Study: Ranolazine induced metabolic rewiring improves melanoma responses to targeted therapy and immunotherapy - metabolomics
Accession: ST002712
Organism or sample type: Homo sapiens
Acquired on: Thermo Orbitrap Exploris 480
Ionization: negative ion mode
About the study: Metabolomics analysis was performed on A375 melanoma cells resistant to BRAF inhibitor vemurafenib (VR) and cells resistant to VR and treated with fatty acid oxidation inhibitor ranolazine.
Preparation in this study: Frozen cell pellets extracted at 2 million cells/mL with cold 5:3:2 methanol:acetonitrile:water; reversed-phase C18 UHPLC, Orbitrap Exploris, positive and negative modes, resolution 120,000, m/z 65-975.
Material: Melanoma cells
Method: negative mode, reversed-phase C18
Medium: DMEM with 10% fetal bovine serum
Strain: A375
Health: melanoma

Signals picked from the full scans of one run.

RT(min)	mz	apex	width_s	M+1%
0.82	73.030	1.3e5	48	-
0.82	563.934	1.2e5	3	-
0.82	71.014	9.3e4	5	-
0.82	572.939	8.0e4	5	-
0.82	519.971	6.8e4	5	-
0.83	504.952	2.6e5	8	-
0.83	412.946	1.7e5	8	-
0.83	614.928	1.1e5	5	-
0.83	603.928	1.1e5	4	-
0.83	466.975	6.0e4	2	-
0.83	570.924	2.0e5	10	-
0.83	646.877	1.1e5	6	-
0.83	642.895	7.7e4	3	-
0.83	615.908	7.5e4	1	-
0.83	508.938	7.2e4	4	-
0.83	490.915	5.6e4	7	-
0.83	313.078	5.5e4	3	-
0.84	502.936	4.2e5	8	-
0.84	516.952	4.0e5	6	-
0.84	622.916	1.6e5	6	-
0.84	632.862	8.2e4	6	-
0.84	320.971	8.0e4	4	-
0.84	640.906	7.3e4	4	-
0.84	521.925	6.0e4	2	-
0.84	686.870	5.9e4	5	-
0.84	426.935	5.9e4	5	-
0.84	436.964	5.1e5	9	-
0.84	234.981	2.0e5	19	-
0.84	608.900	1.6e5	6	-
0.84	594.885	9.3e4	8	-
0.84	728.880	9.2e4	4	-
0.84	580.905	8.8e4	6	-
0.84	369.980	7.3e4	5	-
0.84	796.868	7.1e4	4	-
0.84	597.928	6.1e4	4	-
0.84	586.898	6.0e4	5	-
0.84	167.997	5.2e4	5	-
0.84	422.949	2.3e5	13	-
0.84	384.951	1.3e5	6	-
0.84	302.948	1.2e5	8	-
0.84	610.916	1.1e5	7	-
0.84	676.888	9.5e4	5	-
0.85	354.961	5.4e5	10	-
0.85	542.929	2.0e5	6	-
0.85	566.890	9.8e4	6	-
0.85	558.903	7.5e4	3	-
0.85	540.913	1.4e5	7	-
0.85	248.939	1.4e5	10	-
0.85	436.907	7.5e4	7	-
0.85	504.894	6.4e4	6	-
0.85	128.981	6.1e4	12	-
0.85	556.908	6.1e4	15	-
0.85	788.880	5.7e4	2	-
0.85	768.873	5.1e4	3	-
0.86	518.910	9.5e4	5	-
0.86	798.883	5.6e4	6	-
0.86	754.857	5.2e4	3	-
0.86	437.968	5.0e4	7	-
0.86	420.933	3.3e5	9	-
0.86	300.953	2.9e5	18	-
0.86	262.955	2.3e5	10	-
0.86	526.897	1.9e5	6	-
0.86	452.938	9.9e4	9	-
0.86	370.935	8.7e4	7	-
0.86	252.083	7.1e4	5	-
0.86	398.930	6.8e4	4	-
0.87	157.123	6.5e5	1	-
0.87	434.949	3.7e5	8	-
0.87	340.945	1.8e5	15	-
0.87	94.981	1.7e5	15	-
0.87	247.985	1.4e5	11	-
0.87	714.865	1.3e5	3	-
0.87	244.963	1.2e5	8	-
0.87	304.940	9.1e4	10	-
0.87	670.838	5.4e4	5	-
0.87	542.871	5.4e4	5	-
0.87	97.041	2.7e5	24	-
0.87	474.941	1.8e5	6	-
0.87	458.910	1.6e5	8	-
0.87	330.943	1.3e5	9	-
0.87	286.916	1.0e5	6	-
0.87	450.922	8.4e4	8	-
0.87	368.919	7.6e4	8	-
0.87	170.080	7.4e4	4	-
0.87	326.909	6.8e4	7	-
0.87	287.977	6.1e4	5	-
0.87	716.880	5.9e4	4	-
0.88	272.958	5.6e5	11	-
0.88	352.945	4.0e5	9	-
0.88	162.960	3.2e5	9	-
0.88	338.930	2.8e5	10	-
0.88	488.920	1.7e5	9	-
0.88	164.978	1.1e5	10	-
0.88	498.903	9.7e4	7	-
0.88	672.854	7.4e4	5	-
0.88	262.929	7.1e4	8	-
0.88	408.933	7.0e4	18	-
0.88	354.904	6.1e4	7	-
0.88	410.904	5.8e4	2	-
0.88	228.932	2.4e5	8	-
0.88	100.986	2.3e5	11	-
0.88	188.939	1.5e5	9	-
0.88	528.913	1.2e5	9	-
0.88	288.932	8.1e4	10	-
0.88	700.849	5.1e4	5	-
0.88	460.925	1.7e5	9	-
0.88	296.919	1.4e5	8	-
0.88	416.899	8.2e4	7	-
0.88	550.859	7.8e4	8	-
0.88	512.882	7.4e4	8	-
0.89	376.907	1.6e5	7	-
0.89	482.871	8.0e4	6	-
0.89	152.978	1.6e5	24	-
0.89	400.868	7.8e4	6	-
0.89	484.887	7.6e4	8	-
0.89	294.904	7.3e4	7	-
0.89	362.891	6.9e4	10	-
0.89	734.792	5.0e4	5	-
0.90	270.942	4.3e5	9	-
0.90	392.938	2.3e5	9	-
0.90	444.894	1.1e5	8	-
0.90	446.910	9.1e4	6	-
0.90	316.927	5.0e4	11	-
0.90	310.935	2.8e5	8	-
0.90	256.927	1.8e5	11	-
0.90	564.874	9.9e4	8	-
0.90	176.984	7.2e4	21	-
0.90	372.927	5.9e4	12	-
0.91	182.989	1.7e5	9	-
0.91	378.922	1.6e5	9	-
0.91	334.896	8.8e4	7	-
0.91	476.899	7.5e4	5	-
0.91	588.835	6.8e4	8	-
0.91	190.955	4.1e5	12	-
0.91	220.945	1.1e5	9	-
0.91	324.914	8.2e4	9	-
0.91	230.948	6.3e4	7	-
0.91	290.924	5.6e4	12	-
0.91	244.906	5.1e4	6	-
0.91	344.932	5.0e4	7	-
0.92	227.401	1.4e5	1	-
0.92	99.009	8.2e4	7	-
0.92	268.924	6.9e4	8	-
0.92	522.863	6.2e4	8	-
0.92	122.968	5.2e4	7	-
0.92	78.919	5.9e4	9	-
0.93	222.937	7.3e4	14	-
0.93	206.929	6.1e4	11	-
0.93	134.047	5.6e4	6	-
0.93	612.797	5.4e4	6	-
0.93	406.917	1.3e5	13	-
0.93	74.962	5.3e4	13	-
0.94	258.942	1.4e5	12	-
0.94	71.014	8.8e4	4	-
0.94	313.079	5.6e4	11	-
0.95	76.988	6.0e4	37	-
0.96	84.991	6.6e5	3	-
0.96	218.950	2.6e5	18	-
1.02	286.937	6.3e4	29	-
1.05	91.030	6.4e4	14	-
1.06	99.009	6.1e4	1	-
1.06	84.991	4.9e5	2	-
1.07	283.029	6.4e4	9	-
1.07	121.030	2.3e5	8	-
1.08	101.024	3.4e5	48	-
1.08	317.977	9.2e4	35	-
1.08	99.009	8.4e4	2	-
1.08	86.025	2.1e5	25	-
1.08	109.041	1.6e5	21	-
1.08	113.036	1.4e5	16	-
1.09	84.991	3.7e5	1	-
1.10	89.024	5.5e5	6	-
1.10	96.960	8.5e4	40	-
1.11	98.025	2.5e5	4	-
1.11	96.009	5.4e4	49	-
1.12	136.052	6.9e4	24	-
1.12	75.009	3.9e5	6	-
1.12	114.020	1.0e5	53	-
1.12	111.020	5.6e4	48	-
1.13	68.014	3.9e5	28	-
1.13	84.991	3.3e5	15	-
1.13	92.025	1.1e5	51	-
1.13	65.015	1.0e5	41	-
1.13	99.009	7.4e4	2	-
1.13	107.025	6.0e4	35	-
1.13	125.036	5.2e4	56	-
1.13	316.979	8.0e4	23	-
1.13	232.059	7.9e4	18	-
1.13	246.075	7.7e4	17	-
1.14	75.009	3.6e5	1	-
1.14	142.020	3.2e5	12	-
1.15	99.009	7.3e4	3	-
1.15	74.025	2.8e5	2	-
1.15	99.020	1.5e5	31	-
1.16	75.009	3.6e5	2	-
1.16	87.009	2.0e5	5	-
1.16	121.030	2.2e5	4	-
1.16	162.893	5.9e4	46	-
1.17	98.025	2.6e5	3	-
1.17	97.041	1.8e5	3	-
